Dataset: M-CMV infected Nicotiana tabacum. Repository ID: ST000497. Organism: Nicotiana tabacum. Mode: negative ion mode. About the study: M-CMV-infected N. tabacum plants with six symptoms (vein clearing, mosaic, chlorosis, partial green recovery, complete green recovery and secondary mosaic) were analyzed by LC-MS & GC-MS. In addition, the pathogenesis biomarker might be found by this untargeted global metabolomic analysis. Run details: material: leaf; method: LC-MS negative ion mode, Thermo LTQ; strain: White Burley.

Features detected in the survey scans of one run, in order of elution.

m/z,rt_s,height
428.1,176,5.0e2
330.2,177,2.9e3
245.0,177,2.7e3
451.2,177,1.7e3
854.7,177,1.4e3
498.0,177,1.1e3
536.0,177,1.1e3
520.8,177,1.1e3
393.3,177,9.0e2
452.1,177,8.6e2
516.5,177,6.4e2
545.2,177,6.3e2
455.2,177,6.2e2
243.3,177,2.7e3
254.5,177,2.6e3
385.2,177,2.1e3
332.2,177,1.8e3
305.2,177,1.8e3
347.2,177,1.5e3
98.1,177,1.5e3
322.2,177,1.1e3
361.3,177,1.1e3
350.6,177,1.0e3
298.1,177,1.0e3
377.2,177,8.5e2
272.2,177,8.4e2
709.4,177,7.3e2
887.4,177,7.2e2
343.3,177,6.9e2
317.7,177,6.3e2
354.2,177,5.7e2
312.5,177,5.4e2
662.0,177,5.3e2
542.1,177,5.0e2
464.2,178,1.1e3
316.3,178,1.1e3
252.9,178,7.6e2
539.1,178,6.0e2
388.4,178,5.9e2
414.3,179,4.3e3
593.3,179,1.3e3
413.4,179,1.0e3
160.1,179,8.1e2
381.3,179,7.4e2
492.4,179,5.6e2
855.1,179,3.1e3
427.2,179,1.0e3
499.3,179,7.9e2
519.1,179,7.8e2
727.0,179,6.9e2
724.9,179,5.1e2
855.3,180,2.2e3
429.3,180,7.2e2
498.5,180,6.1e2
726.0,180,5.3e2
250.2,180,2.0e3
366.2,180,2.0e3
555.1,180,8.6e2
331.1,181,3.5e3
360.0,181,1.4e3
370.2,181,6.7e2
449.2,181,3.2e3
220.1,181,2.6e3
224.1,181,1.6e3
887.4,181,8.8e2
411.3,181,7.6e2
328.6,181,5.2e2
205.1,182,1.9e3
236.1,182,5.5e2
357.2,182,2.2e3
191.0,182,2.0e3
341.1,182,1.2e3
477.3,182,8.7e2
705.4,182,6.5e2
462.3,182,6.1e2
376.3,182,5.7e2
336.2,182,5.6e2
491.3,182,5.2e2
189.0,183,2.6e3
871.4,183,1.4e3
397.2,183,8.6e2
160.2,183,8.4e2
375.2,183,7.1e2
287.1,183,6.9e2
314.6,183,6.4e2
372.3,183,6.4e2
325.2,183,5.3e2
482.2,184,1.1e3
206.3,184,1.0e3
821.2,184,8.1e2
836.5,184,6.7e2
369.3,184,6.0e2
485.3,184,1.6e3
350.2,185,3.0e3
237.0,185,2.4e3
670.3,185,9.9e2
317.3,185,9.2e2
282.6,185,8.3e2
248.1,185,7.8e2
551.3,185,6.2e2
